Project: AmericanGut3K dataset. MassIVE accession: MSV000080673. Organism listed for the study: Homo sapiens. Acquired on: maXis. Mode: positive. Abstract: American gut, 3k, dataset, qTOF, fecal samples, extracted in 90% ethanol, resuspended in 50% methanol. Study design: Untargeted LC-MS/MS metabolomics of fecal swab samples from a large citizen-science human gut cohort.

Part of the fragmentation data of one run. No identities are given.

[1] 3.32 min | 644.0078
113.0626 9, 213.0063 9, 286.7376 11, 370.8459 9, 409.0420 9, 480.9773 10, 547.9793 10, 602.0151 24, 641.5222 14, 644.0099 100

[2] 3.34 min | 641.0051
225.1133 52, 235.0320 61, 261.0328 44, 367.9623 50, 430.0530 65, 442.2104 72, 479.0058 69, 523.5247 70, 578.8392 48, 602.0285 100

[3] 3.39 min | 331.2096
139.0423 16, 160.9444 7, 227.2023 10, 251.0083 9, 259.2556 9, 263.0554 7, 297.0421 7, 308.9921 9, 311.8938 7, 331.2053 100

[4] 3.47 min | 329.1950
159.9951 25, 213.2124 25, 230.9198 30, 231.0882 42, 245.1210 40, 263.8992 31, 305.0001 36, 323.7805 47, 327.1687 27, 329.1971 100

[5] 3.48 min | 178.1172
91.0489 13, 95.0095 20, 107.0809 15, 117.0686 18, 119.0477 100, 136.9611 19, 143.9736 16, 146.9636 11, 149.0136 16

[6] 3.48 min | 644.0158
439.4231 7, 462.8218 6, 487.0020 6, 497.8959 7, 512.0655 6, 554.8644 6, 577.9449 7, 641.0034 21, 641.5114 16, 644.0133 100

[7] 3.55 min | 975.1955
311.0839 4, 333.0631 7, 355.0446 100, 356.0472 12, 357.0441 9, 659.0977 3, 665.1215 16

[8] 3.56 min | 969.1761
311.0796 9, 312.0836 13, 333.0609 18, 355.0458 100, 367.0328 16, 385.0471 59, 513.0706 13, 659.1040 97, 660.1071 33, 661.1066 22

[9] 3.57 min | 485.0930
156.0102 10, 156.0791 16, 173.0751 14, 231.9927 8, 245.1002 16, 311.0810 59, 312.0805 13, 385.0476 100, 386.0555 13, 387.0352 9

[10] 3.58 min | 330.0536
110.0578 8, 156.0752 16, 166.0318 8, 174.0318 8, 202.0326 12, 249.0392 8, 255.0192 8, 308.8946 9, 311.0790 36, 330.0529 100

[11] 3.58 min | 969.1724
333.0640 30, 334.0696 9, 355.0436 100, 367.0394 23, 385.0490 43, 386.0501 9, 513.0704 10, 659.1034 66, 660.1277 21, 661.0997 11

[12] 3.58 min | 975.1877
333.0605 13, 355.0442 100, 356.0476 15, 357.0411 6, 665.1171 9, 666.1217 3, 667.1182 4, 681.0861 4

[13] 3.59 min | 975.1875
333.0638 11, 355.0444 100, 356.0494 20, 357.0366 8, 385.0450 6, 665.1161 10, 666.1234 5, 667.1221 3

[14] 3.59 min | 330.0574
113.9847 16, 127.0608 21, 168.8665 16, 171.9589 27, 173.0587 21, 230.0478 16, 303.0739 26, 307.2150 16, 311.0853 36, 330.0542 100

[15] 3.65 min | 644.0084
89.0627 11, 196.9362 10, 237.0270 11, 553.5344 13, 596.7472 10, 601.7891 13, 606.6835 9, 632.0530 9, 641.6618 11, 644.0112 100

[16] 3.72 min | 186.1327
99.0620 15, 121.0668 8, 135.9489 8, 143.0634 12, 163.0323 8, 163.1136 100, 164.1170 26, 178.9915 12, 181.1288 38, 186.1362 15

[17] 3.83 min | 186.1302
111.0475 8, 127.0930 16, 135.9439 8, 145.1034 10, 163.1154 100, 165.0162 9, 165.1176 9, 181.1252 15, 182.9708 8, 186.1302 11

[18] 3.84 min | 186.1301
75.0261 15, 93.0358 5, 121.0691 5, 127.0953 6, 145.1056 8, 149.1369 6, 163.1149 100, 181.1289 37, 181.9532 13, 186.1319 21

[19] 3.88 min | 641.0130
131.0059 63, 258.8625 48, 324.0185 67, 354.6529 48, 491.2986 57, 555.3579 57, 556.0310 50, 559.0541 57, 601.0047 60, 602.0256 100

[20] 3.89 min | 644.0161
81.0719 6, 120.0835 4, 250.9752 5, 469.0256 4, 497.9991 5, 562.0196 5, 578.6624 5, 641.0272 16, 641.2310 5, 644.0106 100

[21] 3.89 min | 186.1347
79.0237 19, 93.0376 21, 121.0676 5, 126.0514 6, 127.0944 16, 142.0726 7, 145.1015 7, 163.1163 100, 181.1228 15, 181.9476 6

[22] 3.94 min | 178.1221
95.0851 13, 119.0493 11, 135.9444 7, 155.9728 6, 156.9675 6, 168.0458 7, 178.1241 100

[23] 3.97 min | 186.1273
79.0201 8, 86.9649 9, 93.0374 16, 123.9499 11, 127.0962 17, 145.1128 29, 146.1035 8, 163.1163 100, 181.1263 39, 181.9521 10

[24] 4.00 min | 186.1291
79.0222 13, 127.0953 16, 145.1041 28, 146.9618 14, 161.9686 10, 163.1128 100, 181.1266 96, 182.1319 22, 183.1222 10, 186.1281 23

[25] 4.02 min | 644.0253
145.0871 70, 156.9942 59, 199.9541 70, 237.9335 67, 366.8621 63, 367.2179 57, 393.9683 57, 435.0445 57, 602.0213 74, 640.9858 100

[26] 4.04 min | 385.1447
124.0862 35, 133.9810 11, 192.0159 12, 193.0779 12, 198.1013 71, 204.0410 14, 214.0997 29, 229.1113 12, 263.9385 12, 385.1476 100

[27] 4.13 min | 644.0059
227.9959 13, 272.1160 10, 291.0708 10, 353.0157 11, 388.4588 8, 495.9792 8, 512.0921 9, 561.9346 8, 602.0204 8, 644.0134 100

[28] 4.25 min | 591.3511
191.0848 5, 193.1009 4, 217.0785 4, 218.1104 4, 233.1333 16, 278.1913 100, 279.1897 13, 507.2680 5, 551.0641 4, 556.6981 4

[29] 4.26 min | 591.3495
117.0702 5, 191.0871 7, 192.0895 3, 218.1132 5, 233.1340 17, 278.1905 100, 279.1930 17

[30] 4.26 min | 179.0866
91.0533 7, 119.0500 27, 142.0828 8, 159.1024 14, 163.0802 9, 163.1098 5, 176.0568 8, 179.0841 100
